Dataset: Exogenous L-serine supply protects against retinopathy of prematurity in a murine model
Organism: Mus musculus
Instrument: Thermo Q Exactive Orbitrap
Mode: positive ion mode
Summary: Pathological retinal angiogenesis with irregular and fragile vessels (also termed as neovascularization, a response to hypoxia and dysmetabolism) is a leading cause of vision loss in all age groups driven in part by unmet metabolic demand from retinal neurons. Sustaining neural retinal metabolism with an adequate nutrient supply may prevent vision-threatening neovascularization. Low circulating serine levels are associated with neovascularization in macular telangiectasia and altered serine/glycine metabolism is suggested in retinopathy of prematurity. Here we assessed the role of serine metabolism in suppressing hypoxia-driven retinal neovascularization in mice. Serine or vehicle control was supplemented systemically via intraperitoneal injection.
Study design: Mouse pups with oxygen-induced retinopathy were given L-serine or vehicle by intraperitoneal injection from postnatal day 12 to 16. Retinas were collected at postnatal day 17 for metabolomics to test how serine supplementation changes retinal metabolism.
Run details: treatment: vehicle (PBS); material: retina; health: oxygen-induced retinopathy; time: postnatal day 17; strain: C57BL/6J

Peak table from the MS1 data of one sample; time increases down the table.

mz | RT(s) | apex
134.0459 | 519 | 3.6e4
307.1203 | 519 | 3.2e4
78.3652 | 519 | 2.8e4
173.9959 | 519 | 2.7e4
115.0212 | 519 | 2.4e4
151.0550 | 520 | 5.5e4
105.0371 | 520 | 3.3e4
89.0423 | 520 | 3.2e4
87.0267 | 521 | 2.7e5
151.0575 | 521 | 1.2e5
228.0348 | 521 | 6.1e4
157.0710 | 521 | 4.5e4
85.0111 | 521 | 3.8e4
113.0474 | 521 | 3.0e4
111.0592 | 521 | 2.8e4
108.0601 | 521 | 2.8e4
207.0167 | 521 | 2.5e4
107.0656 | 522 | 1.1e5
140.0440 | 522 | 1.0e5
91.0401 | 522 | 9.8e4
155.0746 | 522 | 4.3e4
157.0780 | 522 | 3.6e4
105.0007 | 522 | 2.8e4
150.0919 | 524 | 1.4e5
152.0229 | 524 | 1.1e5
112.0295 | 524 | 7.8e4
417.1231 | 524 | 7.2e4
156.1075 | 524 | 6.3e4
133.0600 | 524 | 5.6e4
224.0579 | 524 | 5.1e4
194.0215 | 524 | 4.8e4
100.0509 | 524 | 3.7e4
139.9875 | 524 | 3.3e4
234.0486 | 524 | 2.5e4
193.0012 | 524 | 2.4e4
150.0254 | 525 | 1.2e5
112.0723 | 525 | 1.2e5
100.0397 | 525 | 2.4e4
168.0762 | 527 | 2.6e5
282.0477 | 527 | 2.4e5
132.0947 | 527 | 2.1e5
113.0477 | 527 | 1.2e5
177.0874 | 527 | 1.0e5
172.0962 | 527 | 9.9e4
228.0970 | 527 | 7.5e4
111.0555 | 527 | 7.1e4
213.1226 | 527 | 5.1e4
95.0244 | 527 | 4.9e4
202.1178 | 527 | 4.7e4
509.1588 | 527 | 4.5e4
317.0460 | 527 | 4.0e4
216.0971 | 527 | 3.0e4
102.0715 | 527 | 2.7e4
245.0952 | 528 | 2.2e5
112.0287 | 528 | 1.1e5
93.0451 | 529 | 1.4e5
113.0477 | 531 | 1.2e5
94.0403 | 531 | 4.6e4
140.0469 | 531 | 3.5e4
96.0811 | 532 | 3.8e4
256.0958 | 532 | 2.8e4
113.1074 | 533 | 1.9e5
147.0104 | 533 | 1.2e5
378.1319 | 533 | 1.1e5
159.0760 | 533 | 3.0e4
197.9878 | 536 | 1.8e5
199.0081 | 536 | 5.3e4
156.9835 | 536 | 4.0e4
80.9484 | 536 | 3.9e4
174.9719 | 536 | 3.3e4
223.0444 | 537 | 8.4e4
130.0610 | 537 | 3.7e4
713.0632 | 539 | 2.7e4
95.0607 | 540 | 2.6e5
81.0452 | 540 | 2.5e5
188.0367 | 540 | 9.9e4
190.0603 | 540 | 4.3e4
177.0429 | 540 | 3.7e4
711.0661 | 540 | 3.2e4
715.0612 | 540 | 3.0e4
179.0401 | 540 | 3.0e4
190.0567 | 540 | 2.5e4
388.0713 | 542 | 1.2e5
326.9914 | 542 | 5.4e4
206.0474 | 542 | 4.6e4
250.9868 | 542 | 3.8e4
294.5980 | 542 | 2.9e4
387.0749 | 542 | 2.7e4
152.0895 | 543 | 2.5e5
284.1823 | 543 | 8.6e4
285.0952 | 544 | 2.2e5
217.1176 | 544 | 2.1e5
305.0096 | 544 | 1.6e5
240.1082 | 544 | 1.0e5
310.1135 | 544 | 1.0e5
129.1021 | 544 | 5.7e4
346.0534 | 544 | 5.5e4
170.0640 | 544 | 3.3e4
398.1292 | 544 | 3.0e4
324.0321 | 544 | 2.9e4
